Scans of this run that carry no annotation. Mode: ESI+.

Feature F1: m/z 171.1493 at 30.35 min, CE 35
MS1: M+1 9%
72.0967 / 100; 73.0220 / 6; 83.1094 / 4; 111.0597 / 6; 113.0510 / 6;
130.1446 / 21; 139.0569 / 4; 141.1515 / 5; 143.1755 / 12; 149.8789 / 6;
153.1643 / 50; 161.9067 / 11

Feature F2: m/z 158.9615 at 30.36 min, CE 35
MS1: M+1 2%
96.9962 / 100; 101.0754 / 3; 114.9094 / 18; 117.1027 / 7; 118.0765 / 9;
128.9631 / 8; 138.0936 / 2

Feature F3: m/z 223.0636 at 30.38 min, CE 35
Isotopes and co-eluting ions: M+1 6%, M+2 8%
207.0195 / 100; 209.0798 / 10

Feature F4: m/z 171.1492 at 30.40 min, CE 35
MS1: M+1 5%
58.0445 / 2; 70.9181 / 4; 77.0449 / 2; 83.1170 / 6; 89.9781 / 3;
96.8973 / 2; 100.0880 / 2; 113.1495 / 12; 125.1333 / 25; 126.9940 / 6;
130.1408 / 66; 135.0970 / 12; 140.9958 / 6; 142.9538 / 57; 147.1531 / 3;
153.1629 / 100; 153.8976 / 2; 158.9795 / 5

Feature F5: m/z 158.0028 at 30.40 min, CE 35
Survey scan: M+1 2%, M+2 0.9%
107.0067 / 25; 117.0138 / 100

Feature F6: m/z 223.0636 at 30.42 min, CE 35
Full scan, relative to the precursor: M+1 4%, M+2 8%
207.0928 / 100; 209.1305 / 10

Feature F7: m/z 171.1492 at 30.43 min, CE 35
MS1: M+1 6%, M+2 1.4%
72.0564 / 15; 89.1172 / 100; 130.0956 / 3; 153.1526 / 6

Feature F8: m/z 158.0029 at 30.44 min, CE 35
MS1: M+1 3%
107.0302 / 24; 117.0217 / 100

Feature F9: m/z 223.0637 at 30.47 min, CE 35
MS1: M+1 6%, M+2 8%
207.0708 / 100; 209.1061 / 9

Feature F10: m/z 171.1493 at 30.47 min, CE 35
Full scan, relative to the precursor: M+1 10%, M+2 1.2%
68.9787 / 2; 89.8984 / 7; 94.9948 / 12; 107.0307 / 4; 111.0235 / 27;
113.1430 / 9; 115.0650 / 3; 118.0910 / 3; 128.1367 / 2; 130.1134 / 70;
135.1402 / 29; 136.1247 / 7; 141.0777 / 3; 143.0727 / 27; 148.1572 / 4;
153.0314 / 100; 155.9599 / 10; 158.9666 / 7

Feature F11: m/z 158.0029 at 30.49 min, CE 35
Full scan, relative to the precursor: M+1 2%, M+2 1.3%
106.9914 / 24; 117.0464 / 100

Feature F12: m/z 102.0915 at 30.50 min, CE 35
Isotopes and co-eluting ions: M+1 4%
84.0035 / 100; 91.0432 / 7; 99.1157 / 67

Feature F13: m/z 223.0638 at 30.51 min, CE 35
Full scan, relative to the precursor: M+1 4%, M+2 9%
207.0926 / 100; 209.0718 / 9

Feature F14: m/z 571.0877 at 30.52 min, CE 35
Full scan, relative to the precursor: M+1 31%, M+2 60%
286.2562 / 4; 287.0637 / 9; 393.1950 / 3; 419.1359 / 100; 420.0799 / 22;
445.1296 / 85; 446.0707 / 19; 497.1011 / 4; 553.0656 / 20; 554.1548 / 6

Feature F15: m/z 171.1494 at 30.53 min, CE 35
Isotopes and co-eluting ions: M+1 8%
96.9643 / 3; 99.0301 / 5; 101.9968 / 3; 107.0539 / 21; 109.0221 / 24;
127.1324 / 10; 130.0793 / 80; 139.1301 / 6; 140.8857 / 5; 143.1581 / 8;
151.1764 / 5; 153.1335 / 100; 154.0053 / 7; 162.0163 / 15

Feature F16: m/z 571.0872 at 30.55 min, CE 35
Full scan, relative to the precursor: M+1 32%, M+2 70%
286.1052 / 4; 287.1443 / 12; 289.2693 / 3; 393.2305 / 4; 419.1359 / 100;
420.1369 / 24; 421.0988 / 44; 445.1328 / 81; 446.1250 / 21; 447.0800 / 41;
497.1203 / 3; 525.1130 / 3; 553.0449 / 22; 554.1577 / 6; 555.2552 / 10

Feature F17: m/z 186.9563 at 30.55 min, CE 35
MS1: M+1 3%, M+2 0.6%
88.0737 / 3; 97.0220 / 17; 115.0521 / 30; 124.9836 / 23; 129.0049 / 9;
142.1793 / 3; 142.9440 / 20; 145.9082 / 100; 163.9180 / 9

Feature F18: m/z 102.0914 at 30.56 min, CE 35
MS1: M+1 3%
60.1749 / 34; 74.1967 / 4; 81.6023 / 100; 85.2210 / 2; 89.8768 / 5;
90.4782 / 29

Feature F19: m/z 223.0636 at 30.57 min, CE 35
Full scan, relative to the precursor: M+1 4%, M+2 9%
207.0417 / 100; 209.1289 / 9

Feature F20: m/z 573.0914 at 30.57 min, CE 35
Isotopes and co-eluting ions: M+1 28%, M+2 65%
287.1130 / 6; 288.0615 / 2; 289.0820 / 6; 395.1912 / 3; 419.1003 / 14;
420.1228 / 23; 421.1491 / 100; 422.2030 / 16; 437.1099 / 4; 445.1010 / 6;
446.1242 / 20; 447.1242 / 77; 448.1320 / 15; 499.2441 / 4; 527.1431 / 2;
554.2886 / 5; 555.2104 / 18; 556.2738 / 5

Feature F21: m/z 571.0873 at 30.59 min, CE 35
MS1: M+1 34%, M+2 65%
286.2269 / 4; 287.1155 / 11; 288.2259 / 3; 289.2360 / 2; 393.0935 / 4;
419.0969 / 100; 420.1304 / 21; 421.1513 / 48; 445.1194 / 83; 446.1879 / 25;
447.1521 / 40; 497.1720 / 4; 553.1115 / 17; 554.1519 / 6; 555.2315 / 10

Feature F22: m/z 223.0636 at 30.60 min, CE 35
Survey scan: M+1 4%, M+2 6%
207.0550 / 100; 208.9866 / 9

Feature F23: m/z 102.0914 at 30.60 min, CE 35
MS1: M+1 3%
57.9333 / 45; 74.9337 / 26; 79.0815 / 11; 99.0094 / 100

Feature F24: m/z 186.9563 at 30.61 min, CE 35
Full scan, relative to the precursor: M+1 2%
97.0885 / 15; 115.0257 / 31; 125.0230 / 23; 129.0686 / 8; 138.0651 / 2;
142.1348 / 2; 143.0654 / 24; 145.9490 / 100; 163.9524 / 8

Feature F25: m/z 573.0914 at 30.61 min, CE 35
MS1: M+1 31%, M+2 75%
287.0704 / 7; 288.1918 / 2; 289.1880 / 5; 393.1085 / 2; 395.1193 / 11;
419.0357 / 11; 420.2289 / 23; 421.1577 / 100; 422.1842 / 15; 437.1696 / 6;
445.1840 / 5; 446.1022 / 14; 447.1260 / 94; 448.0795 / 15; 499.2108 / 3;
554.0840 / 5; 555.1208 / 18; 556.1397 / 5

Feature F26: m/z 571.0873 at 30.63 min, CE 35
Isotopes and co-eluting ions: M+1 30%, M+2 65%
286.2523 / 3; 287.1162 / 10; 289.1548 / 2; 393.1761 / 3; 395.2186 / 3;
419.1224 / 100; 420.1371 / 23; 421.1443 / 52; 437.1533 / 2; 445.1189 / 85;
446.2546 / 25; 447.0952 / 44; 497.1931 / 5; 525.1794 / 2; 552.5538 / 2;
553.1711 / 18; 554.1425 / 6; 555.1833 / 11

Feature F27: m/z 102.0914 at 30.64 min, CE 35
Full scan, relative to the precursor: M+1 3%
60.1429 / 33; 74.1285 / 5; 81.5878 / 100; 90.3261 / 34

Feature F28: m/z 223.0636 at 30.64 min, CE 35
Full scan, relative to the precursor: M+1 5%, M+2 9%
207.0705 / 100; 209.0413 / 9

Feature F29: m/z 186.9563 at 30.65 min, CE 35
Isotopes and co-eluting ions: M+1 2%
97.0485 / 15; 115.0435 / 30; 124.9684 / 21; 129.0931 / 8; 143.0588 / 21;
145.9639 / 100; 163.9795 / 9

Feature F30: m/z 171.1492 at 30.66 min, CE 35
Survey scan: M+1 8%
58.0772 / 6; 90.0510 / 10; 91.9141 / 6; 98.1336 / 8; 99.1377 / 17;
103.0939 / 7; 110.1457 / 7; 113.0644 / 77; 114.0453 / 4; 134.9220 / 67;
136.0277 / 8; 139.1485 / 8; 143.1770 / 100; 147.8274 / 21; 154.1233 / 35;
156.0681 / 22; 162.1965 / 59

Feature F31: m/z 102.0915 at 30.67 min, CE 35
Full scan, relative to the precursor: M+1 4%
60.1336 / 72; 81.5960 / 100; 90.3813 / 29

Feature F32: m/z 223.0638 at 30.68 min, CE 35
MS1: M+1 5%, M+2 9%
207.0891 / 100; 208.9552 / 9

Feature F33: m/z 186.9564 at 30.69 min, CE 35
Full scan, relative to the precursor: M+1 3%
97.0202 / 15; 115.0679 / 26; 125.0151 / 24; 129.0306 / 8; 143.0509 / 19;
146.0106 / 100; 163.9610 / 11; 169.1621 / 2

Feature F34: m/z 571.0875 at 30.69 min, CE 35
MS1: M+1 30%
286.1392 / 3; 287.0876 / 10; 393.1179 / 3; 419.0889 / 100; 420.0631 / 19;
445.1061 / 92; 446.0865 / 15; 497.0970 / 3; 525.0223 / 4; 553.1448 / 19;
554.2134 / 4

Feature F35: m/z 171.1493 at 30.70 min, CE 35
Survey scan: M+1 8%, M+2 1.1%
72.1059 / 16; 89.0896 / 100; 130.0285 / 4; 153.0839 / 8

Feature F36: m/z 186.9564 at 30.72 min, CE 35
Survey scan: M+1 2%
97.0354 / 17; 115.0134 / 27; 125.0036 / 22; 129.0015 / 8; 142.1720 / 3;
143.0065 / 19; 145.9705 / 100; 147.0105 / 4; 163.9023 / 8

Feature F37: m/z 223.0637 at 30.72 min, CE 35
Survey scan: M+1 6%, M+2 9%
207.0933 / 100; 209.0005 / 10

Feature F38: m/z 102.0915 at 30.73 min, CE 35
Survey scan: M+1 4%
60.1421 / 33; 74.1939 / 5; 81.6379 / 100; 90.3834 / 30

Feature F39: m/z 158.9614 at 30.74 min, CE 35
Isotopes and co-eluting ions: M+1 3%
97.0530 / 100; 101.0276 / 3; 114.9904 / 19; 117.0558 / 5; 118.0119 / 7;
128.9952 / 8

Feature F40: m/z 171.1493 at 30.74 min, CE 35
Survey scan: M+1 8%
90.0030 / 5; 97.0834 / 8; 101.0370 / 17; 111.1356 / 21; 113.1368 / 6;
125.1346 / 9; 129.0719 / 26; 130.1355 / 95; 135.1257 / 13; 135.8929 / 5;
143.0579 / 22; 147.8606 / 5; 149.9004 / 50; 151.1956 / 4; 153.1668 / 100;
154.1468 / 21; 156.0650 / 12; 157.1630 / 5

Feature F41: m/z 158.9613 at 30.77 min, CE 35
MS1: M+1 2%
96.9943 / 100; 101.0240 / 3; 114.9594 / 19; 117.0378 / 6; 118.0315 / 7;
128.9820 / 8

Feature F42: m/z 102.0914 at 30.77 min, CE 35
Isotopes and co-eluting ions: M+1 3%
60.1233 / 32; 74.2166 / 4; 81.6495 / 100; 90.4053 / 33

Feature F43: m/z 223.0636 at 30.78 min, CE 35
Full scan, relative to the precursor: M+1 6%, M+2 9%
207.0535 / 100; 209.0666 / 9

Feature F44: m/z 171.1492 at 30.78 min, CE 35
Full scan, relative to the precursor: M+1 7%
113.1362 / 12; 125.1404 / 22; 127.0506 / 5; 129.0958 / 18; 130.0652 / 84;
143.0711 / 17; 150.0307 / 89; 153.1097 / 100; 157.8221 / 2; 158.9746 / 6;
159.8884 / 11

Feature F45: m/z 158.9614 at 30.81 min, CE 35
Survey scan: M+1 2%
97.0196 / 100; 101.0618 / 3; 114.9690 / 19; 117.0263 / 5; 118.0919 / 7;
129.0458 / 8

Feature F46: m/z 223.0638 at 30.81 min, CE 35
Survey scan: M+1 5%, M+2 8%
207.0350 / 100; 209.0464 / 8

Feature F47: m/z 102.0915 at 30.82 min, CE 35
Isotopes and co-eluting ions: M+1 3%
60.1457 / 32; 74.2367 / 4; 81.6555 / 100; 90.3860 / 35

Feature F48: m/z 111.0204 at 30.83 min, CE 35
88.0630 / 2; 90.0145 / 100

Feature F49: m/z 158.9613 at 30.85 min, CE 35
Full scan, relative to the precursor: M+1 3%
97.0343 / 100; 101.0012 / 3; 115.0524 / 18; 117.0360 / 6; 118.0570 / 8;
128.9427 / 8; 131.0988 / 3

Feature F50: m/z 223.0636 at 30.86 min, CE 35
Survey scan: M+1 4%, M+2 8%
207.0877 / 100; 209.1217 / 8

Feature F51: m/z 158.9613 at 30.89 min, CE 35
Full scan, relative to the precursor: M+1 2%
97.0012 / 100; 114.9729 / 20; 117.0869 / 8; 118.0102 / 8; 129.0772 / 7;
138.0684 / 2

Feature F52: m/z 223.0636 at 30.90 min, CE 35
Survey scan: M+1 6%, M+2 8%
207.0786 / 100; 209.0815 / 9

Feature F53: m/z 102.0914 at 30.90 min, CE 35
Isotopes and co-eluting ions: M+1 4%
97.0208 / 29; 97.9123 / 8; 98.9472 / 100

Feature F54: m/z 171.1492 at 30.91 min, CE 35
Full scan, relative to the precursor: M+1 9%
89.1208 / 100; 130.1064 / 6; 153.1091 / 9

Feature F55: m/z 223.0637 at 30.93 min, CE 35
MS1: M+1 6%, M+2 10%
207.0375 / 100; 209.0561 / 10

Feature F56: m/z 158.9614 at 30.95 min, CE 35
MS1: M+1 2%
97.0471 / 100; 101.0614 / 3; 115.0690 / 18; 117.1332 / 15; 118.1315 / 8;
129.0621 / 9

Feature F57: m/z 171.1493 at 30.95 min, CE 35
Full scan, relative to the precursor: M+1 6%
89.1147 / 100; 130.1241 / 5; 150.1199 / 2; 151.1967 / 2; 153.1831 / 6

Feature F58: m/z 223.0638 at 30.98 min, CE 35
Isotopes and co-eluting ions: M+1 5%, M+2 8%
207.0778 / 100; 209.0242 / 10

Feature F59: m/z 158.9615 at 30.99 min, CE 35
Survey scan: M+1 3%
97.0210 / 100; 100.9720 / 4; 114.9236 / 19; 117.0990 / 23; 118.1072 / 9;
129.0003 / 8; 131.0992 / 24; 138.0931 / 2

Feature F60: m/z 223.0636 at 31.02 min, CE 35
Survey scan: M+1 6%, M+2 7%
207.0454 / 100; 209.0123 / 9

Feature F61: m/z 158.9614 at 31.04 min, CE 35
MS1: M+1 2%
96.9845 / 100; 101.0282 / 3; 107.0694 / 2; 115.0754 / 19; 117.0944 / 30;
118.0986 / 11; 128.9811 / 8; 131.1369 / 27

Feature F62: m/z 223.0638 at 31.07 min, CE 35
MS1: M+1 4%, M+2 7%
207.0829 / 100; 208.9748 / 9

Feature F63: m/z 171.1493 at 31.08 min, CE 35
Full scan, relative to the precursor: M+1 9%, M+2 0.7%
69.0703 / 2; 77.0888 / 4; 109.0626 / 5; 111.0429 / 13; 113.0685 / 7;
113.9534 / 2; 114.9988 / 8; 125.1375 / 10; 127.1310 / 3; 130.1066 / 58;
134.1234 / 3; 135.0993 / 9; 139.0636 / 4; 143.0661 / 14; 153.1213 / 100;
154.1080 / 2; 156.1652 / 15; 161.9497 / 3

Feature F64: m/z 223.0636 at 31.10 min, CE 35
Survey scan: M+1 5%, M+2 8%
183.1086 / 4; 205.1165 / 3; 207.0644 / 100; 208.0543 / 21; 209.0931 / 9;
209.9842 / 2

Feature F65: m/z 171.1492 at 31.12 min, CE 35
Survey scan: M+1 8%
69.0379 / 6; 90.0424 / 3; 111.1035 / 25; 113.1498 / 27; 121.1513 / 21;
129.0229 / 31; 130.1711 / 95; 135.1406 / 25; 140.9033 / 3; 142.9662 / 20;
144.1833 / 3; 153.1848 / 100; 154.8923 / 5; 161.9967 / 43

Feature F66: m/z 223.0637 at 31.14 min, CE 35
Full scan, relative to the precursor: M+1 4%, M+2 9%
182.9852 / 4; 205.1113 / 2; 207.0687 / 100; 208.0597 / 20; 209.0305 / 10

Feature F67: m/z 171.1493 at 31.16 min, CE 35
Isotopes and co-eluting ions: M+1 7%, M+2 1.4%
89.1151 / 100; 130.0905 / 4; 153.1264 / 8

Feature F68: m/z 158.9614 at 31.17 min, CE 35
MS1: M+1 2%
97.0240 / 100; 101.0024 / 3; 107.0739 / 2; 115.0986 / 18; 117.0860 / 11;
118.0988 / 8; 129.0532 / 8; 138.0689 / 2

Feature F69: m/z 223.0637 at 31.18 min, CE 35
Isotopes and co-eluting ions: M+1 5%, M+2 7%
183.0781 / 3; 205.1680 / 3; 207.0851 / 100; 208.1318 / 19; 209.0525 / 8;
210.1063 / 2

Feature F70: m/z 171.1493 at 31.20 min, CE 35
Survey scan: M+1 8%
89.0822 / 100; 130.1602 / 4; 153.1073 / 5

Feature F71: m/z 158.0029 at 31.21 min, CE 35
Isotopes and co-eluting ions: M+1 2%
107.0358 / 25; 116.9666 / 100

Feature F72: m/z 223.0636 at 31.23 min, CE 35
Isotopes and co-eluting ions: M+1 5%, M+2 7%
182.9562 / 4; 205.1596 / 2; 207.0608 / 100; 208.0627 / 20; 209.0865 / 9

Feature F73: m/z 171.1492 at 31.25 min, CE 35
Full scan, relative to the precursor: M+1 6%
89.9698 / 4; 93.1069 / 4; 95.1258 / 4; 101.1323 / 17; 112.9573 / 24;
121.1138 / 11; 125.1375 / 12; 126.0573 / 4; 127.0047 / 8; 128.1457 / 3;
130.1525 / 67; 139.0876 / 3; 143.1406 / 14; 148.0733 / 3; 150.0055 / 28;
153.0943 / 100; 154.0895 / 6; 162.1646 / 7

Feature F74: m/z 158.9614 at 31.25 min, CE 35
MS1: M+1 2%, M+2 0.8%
97.0258 / 100; 101.1104 / 3; 115.0170 / 22; 117.0666 / 8; 118.0170 / 11;
128.9564 / 9; 141.0558 / 2

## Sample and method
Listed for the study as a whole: Physcomitrium patens, blank sample
MS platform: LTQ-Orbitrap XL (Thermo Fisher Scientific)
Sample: treatment: 18O treatment; tissue: gametophore; organism: Physcomitrium patens
Study: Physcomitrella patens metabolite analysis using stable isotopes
